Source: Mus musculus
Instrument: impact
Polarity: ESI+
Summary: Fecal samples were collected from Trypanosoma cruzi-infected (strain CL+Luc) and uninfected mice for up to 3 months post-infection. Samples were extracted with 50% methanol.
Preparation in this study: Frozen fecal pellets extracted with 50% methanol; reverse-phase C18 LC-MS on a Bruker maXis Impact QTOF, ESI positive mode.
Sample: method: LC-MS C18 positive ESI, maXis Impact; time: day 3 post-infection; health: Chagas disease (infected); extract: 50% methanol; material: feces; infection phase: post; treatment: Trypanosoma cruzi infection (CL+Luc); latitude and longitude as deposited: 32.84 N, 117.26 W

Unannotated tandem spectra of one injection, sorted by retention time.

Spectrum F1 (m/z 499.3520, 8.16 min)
497.360	100
497.327	61
481.329	36
483.341	19
482.327	16
496.333	15
497.286	15
497.251	14

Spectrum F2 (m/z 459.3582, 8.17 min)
165.095	100
205.127	21
177.096	17
457.345	16
166.097	12
149.101	12
191.108	11
203.110	8
163.117	6
441.335	6
123.121	5
444.365	5
162.028	5
179.109	5
109.108	5
81.074	4
219.142	4
443.354	4
137.134	4
413.337	4
217.127	3
187.118	3
189.135	3
137.096	3
175.114	3

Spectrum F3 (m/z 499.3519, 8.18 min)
497.361	100
497.332	70
481.329	55
177.094	35
482.331	19
483.342	15

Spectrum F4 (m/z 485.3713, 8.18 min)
483.382	100
321.278	50
322.281	11
482.371	11
483.288	5

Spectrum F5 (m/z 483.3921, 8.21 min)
481.368	100
321.279	72
481.254	62
331.262	24
480.319	24
399.323	17
165.094	15

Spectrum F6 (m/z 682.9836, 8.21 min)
117.097	100
175.136	97
233.177	57
186.131	51
389.248	46
157.110	46
108.090	43
103.044	43
651.398	38
679.457	37
99.085	34
535.307	31
87.049	30
593.359	29
447.295	27
313.204	25
419.225	25
147.070	23
115.082	22
477.273	22

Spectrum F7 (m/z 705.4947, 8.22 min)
175.138	100
157.109	78
521.296	58
117.095	57
115.081	47
233.172	46
389.255	41
184.075	40
696.428	39
463.258	36
695.417	35
347.165	30
678.954	26
579.325	26
405.209	25
186.123	23

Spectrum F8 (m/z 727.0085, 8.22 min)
117.095	100
175.139	52
723.492	52
99.087	40
233.177	40
723.984	32
133.091	25
115.080	24
176.147	17

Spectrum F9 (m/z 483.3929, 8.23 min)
321.281	100
481.369	72
481.258	31
187.047	30
453.375	28
481.323	28
480.313	15

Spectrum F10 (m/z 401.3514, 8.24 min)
109.070	100
97.070	47
383.334	32
123.085	14
299.239	13
110.072	11
135.121	10
177.131	8
384.339	8
133.105	7
159.121	7
145.107	7
147.121	7
177.167	7
107.091	7
121.106	7
149.137	6
271.211	6
217.163	6
281.233	6
161.138	6
213.162	6
365.325	5
111.121	5
300.239	5
253.195	5
163.118	5
81.076	5
137.139	5
175.150	5
255.214	5
175.116	5
173.140	5
123.122	5
229.162	5
171.119	5

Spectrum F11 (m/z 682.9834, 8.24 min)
117.096	100
175.136	88
103.045	35
147.069	33
389.253	31
535.312	31
205.112	30
679.438	25
108.091	24
419.232	21
593.363	20
681.466	20
263.153	20
361.186	18
215.145	18
157.132	17
233.178	17
157.103	17
447.300	16
591.338	16
115.081	15

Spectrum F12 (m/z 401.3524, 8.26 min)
109.070	100
97.070	62
383.335	22
123.085	15
299.241	14
177.131	10
110.073	9
121.106	9
109.106	8
149.137	8
147.122	8
161.137	8
135.122	8
95.091	8
175.152	7
81.075	7
133.106	7
384.337	6
159.122	6
107.090	6
365.322	6
123.122	5
145.106	5
119.089	5
271.211	5
163.116	4
171.121	4
98.073	4
105.076	4
213.168	4
199.151	4
187.152	3
173.137	3
281.227	3
137.137	3
189.166	3

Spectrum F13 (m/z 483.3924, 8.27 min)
481.368	100
453.371	25
321.279	24
481.261	16
481.310	13

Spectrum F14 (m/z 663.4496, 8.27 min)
117.096	100
175.137	74
233.178	57
447.299	57
433.241	39
87.049	36
491.280	34
186.126	34
661.457	33
157.125	33
103.045	27
375.202	27
81.036	25
634.430	24

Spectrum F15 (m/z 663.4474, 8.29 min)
117.096	100
175.137	76
233.181	75
103.044	61
661.459	59
131.076	52
607.385	52
491.295	50

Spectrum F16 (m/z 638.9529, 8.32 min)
117.096	100
175.139	86
233.179	60
117.061	57
87.049	53
612.912	51
447.299	50
612.425	42
186.127	40
563.343	40
389.253	36

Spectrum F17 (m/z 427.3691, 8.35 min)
165.095	100
205.124	19
149.100	13
191.111	13
203.111	11
163.116	11
166.099	10
177.095	9
219.139	7
95.090	4
159.121	4
203.148	4
137.102	4
247.103	3
137.139	3
109.106	3
187.119	3
204.118	3
231.139	3

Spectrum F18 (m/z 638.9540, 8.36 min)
581.244	100
525.178	43
637.310	41
337.029	35
393.088	31
582.250	18
233.177	16
389.214	15
117.096	15
621.377	14
505.304	13
157.109	12
137.109	11
147.121	11
485.353	10
133.089	10
565.344	10
637.255	10
394.092	10
563.361	10
175.136	9
389.249	9
447.265	9
583.245	9

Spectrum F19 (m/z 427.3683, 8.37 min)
165.095	100
177.095	16
191.110	15
205.127	14
149.099	14
166.099	14
163.117	10
203.111	6
137.101	5
219.143	5
175.113	5
189.132	5
109.105	5
189.099	4
201.134	4
97.105	3
151.078	3
135.084	3
95.091	3
178.099	3
164.120	3
233.156	3

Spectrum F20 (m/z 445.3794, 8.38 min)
165.095	100
205.125	19
427.360	18
177.096	15
191.111	14
203.108	13
163.115	12
149.101	12
166.099	8
137.097	6
175.117	6
95.090	6
109.107	5
219.142	5
233.157	5
247.175	5
201.131	4
231.142	4
178.098	4
184.890	4
190.096	4
192.116	4
189.132	3
177.134	3
187.114	3
443.345	3
135.085	3
204.110	3
83.091	3

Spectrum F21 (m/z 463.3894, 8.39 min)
165.095	100
427.359	27
205.126	23
191.111	16
177.095	14
166.100	14
149.101	14
428.363	11
231.142	10
203.111	8
163.115	8
189.130	6
219.142	6
123.122	5
137.101	5
83.093	5
203.148	5
275.204	5
245.157	4
175.115	4
217.123	4
173.099	4
95.093	4
189.098	3
201.132	3

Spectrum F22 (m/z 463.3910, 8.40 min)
165.095	100
205.126	20
427.358	15
166.098	14
149.101	12
191.110	12
163.116	10
203.111	9
177.096	8
428.364	7
219.141	7
231.141	7
189.096	5
203.148	5
175.116	5
217.126	4
139.080	4
97.105	3
159.123	3
83.091	3
69.076	3
201.130	3

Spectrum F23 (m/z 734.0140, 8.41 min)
175.136	100
117.095	74
115.080	37
157.124	37
157.110	33
87.050	30
108.091	30
389.252	29
447.294	28
505.337	25
233.181	25
506.343	23
579.336	20
563.372	19
730.488	18
331.212	18
99.084	17
313.203	16
215.152	15
695.423	15
463.254	15
133.090	15
679.456	15
367.278	14
103.044	14
621.425	14
135.108	14
291.224	13
59.054	12
371.243	12
730.983	12
467.317	11
191.096	11
438.285	11
166.132	11
176.142	10

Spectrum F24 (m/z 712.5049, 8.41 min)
117.096	100
175.138	85
233.177	76
447.292	38
157.108	37
389.256	37
99.086	37
87.050	35
535.305	32
651.395	32
709.440	29
103.043	25
291.225	25
593.346	24
205.114	22
477.269	21
119.075	19
371.240	19
115.080	19
710.448	18
313.203	16
159.140	15
505.331	15
652.413	15
234.186	14
147.070	14

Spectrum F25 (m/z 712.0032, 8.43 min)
117.095	100
175.137	94
389.252	54
233.177	50
651.393	39
87.047	38
103.046	35
361.189	33
477.270	28
709.440	28
593.346	28
447.299	28
147.070	27
115.080	26
157.121	25
331.212	24
535.313	24
291.219	22
99.085	22
186.127	20
313.204	18
205.110	18
505.326	18
101.102	17

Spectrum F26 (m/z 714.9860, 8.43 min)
117.096	100
175.137	89
99.085	75
157.106	57
419.222	55
313.202	52
709.431	51
535.310	50
389.251	50
477.269	50
593.360	49
157.126	46
103.043	43
115.080	43
447.292	41
233.177	40
79.071	32
652.401	31
87.050	31
651.393	30
685.968	30
147.072	29
361.186	26
371.247	26
505.337	25
186.126	24

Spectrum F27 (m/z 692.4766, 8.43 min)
117.095	100
389.252	50
175.139	44
433.245	38
108.091	31
233.179	30
157.126	26
607.376	26
491.295	25
184.075	23
103.044	22
313.200	22
549.330	21
375.197	21
186.128	19
234.183	19
690.450	19
137.111	17
434.253	17

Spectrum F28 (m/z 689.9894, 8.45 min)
117.096	100
175.137	65
157.127	41
103.044	38
607.370	34
233.175	28
313.199	26
491.284	26
99.087	24
108.090	22
389.252	22
447.289	20
87.050	19
157.108	17
161.087	16
215.146	15
433.247	15
115.080	14
688.445	14
663.448	13

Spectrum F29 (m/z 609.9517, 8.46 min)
117.097	100
447.296	67
369.349	38
175.134	35
389.249	35
313.201	34
370.360	30
603.405	30
108.089	29
371.244	28
87.050	28
563.384	26
606.369	26
149.140	25
186.128	24
505.332	24

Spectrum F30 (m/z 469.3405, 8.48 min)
187.041	100
188.042	12
205.053	4

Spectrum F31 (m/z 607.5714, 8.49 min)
369.354	100
370.357	28
205.198	13
203.183	13
285.259	12
243.214	12
257.228	12
109.105	12
191.183	11
163.152	10
135.120	9
149.138	9
189.169	9
123.122	9
259.241	8
151.153	8
201.167	8
179.185	8
217.198	8
81.075	7
245.228	7
137.138	6
121.105	6
215.186	6
95.091	5
273.265	5
175.152	5
87.049	5
159.122	5
218.202	4
147.118	4
371.358	4
604.423	4
244.219	4
193.201	4
177.167	4

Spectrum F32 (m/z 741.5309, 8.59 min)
117.096	100
175.137	83
233.180	81
447.297	54
438.289	44
186.127	44
467.314	42
99.086	40
157.124	39
563.381	37
389.257	36
621.420	35
157.110	33
738.501	31
115.080	31
409.266	31
108.089	27
679.461	26
505.339	26
103.045	24
651.389	24
137.112	22
496.836	22
737.497	22
525.356	20
467.812	19
291.222	19
525.860	19
87.051	18
215.150	18
351.220	18
176.139	18
380.245	18
371.244	18
535.313	18
380.750	17

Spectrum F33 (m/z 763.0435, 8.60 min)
175.136	100
117.097	77
233.180	62
760.187	57
759.855	49
759.525	48
157.129	36
331.212	34
157.105	33
637.375	27
695.423	27
405.211	25
425.341	25
176.139	24
760.522	23
447.293	22
760.024	22
753.475	19
638.382	19
463.252	19
579.341	19
349.276	18
87.047	17
115.086	17

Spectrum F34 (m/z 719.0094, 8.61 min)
175.137	100
117.096	90
233.180	50
108.091	49
137.112	39
157.122	37
103.044	33
389.254	29
99.085	29
447.296	26
291.220	24
491.289	19
87.049	17
715.470	17
505.334	17
133.090	17
186.129	17
665.415	17
375.204	16

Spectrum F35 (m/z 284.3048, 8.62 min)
88.082	100
93.076	37
228.238	31
121.105	27

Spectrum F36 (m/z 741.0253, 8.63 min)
117.096	100
175.136	73
409.268	66
467.313	56
115.080	48
157.126	45
389.255	42
447.298	41
233.179	40
679.457	38
108.092	36
525.353	33
505.335	32
621.420	31
496.835	29
438.292	28
87.050	27
351.228	25
99.086	24
313.203	24
467.811	24
496.339	23
737.502	23
186.130	22
554.374	22
563.382	22
103.044	21
380.249	21
583.397	20
680.469	20
331.212	19
448.300	19
603.406	18
291.218	18
487.327	18
438.789	18

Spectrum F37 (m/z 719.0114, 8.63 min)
117.096	100
175.137	82
99.087	51
157.126	40
87.049	39
103.045	33
233.181	31
389.252	29
108.090	28
447.297	28
665.411	28
115.081	27
157.109	27
433.243	26
607.362	24
491.288	24
186.131	23
313.200	21
215.148	18
549.334	18
176.140	17
331.212	17
291.216	16
161.086	16
448.301	16
505.312	14
548.315	14

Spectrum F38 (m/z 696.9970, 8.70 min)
117.095	100
175.134	51
233.177	39
621.384	25
186.128	24
389.248	21
87.050	20
117.060	19
447.299	18
89.065	17
331.213	16
158.132	16
306.279	15
175.100	15
313.204	14
679.433	14
215.165	13
115.082	13
545.375	13
505.291	13
390.260	13
447.260	13
564.363	13
157.107	12
563.336	11
503.327	11

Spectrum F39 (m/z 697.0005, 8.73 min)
117.095	100
175.137	56
115.080	38
621.386	36
447.294	31
389.220	30
233.145	27
563.343	24
679.442	23
389.254	23
505.300	22
371.238	21
133.089	20
306.273	19
680.433	18
313.201	17
391.232	17
233.176	16
184.893	16
186.117	15

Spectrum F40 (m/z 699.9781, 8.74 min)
117.095	100
175.135	70
621.386	64
157.108	58
389.222	53
447.269	53
313.203	49
117.059	44
233.174	43
99.087	41
306.287	37
331.212	37
355.073	36
679.472	33
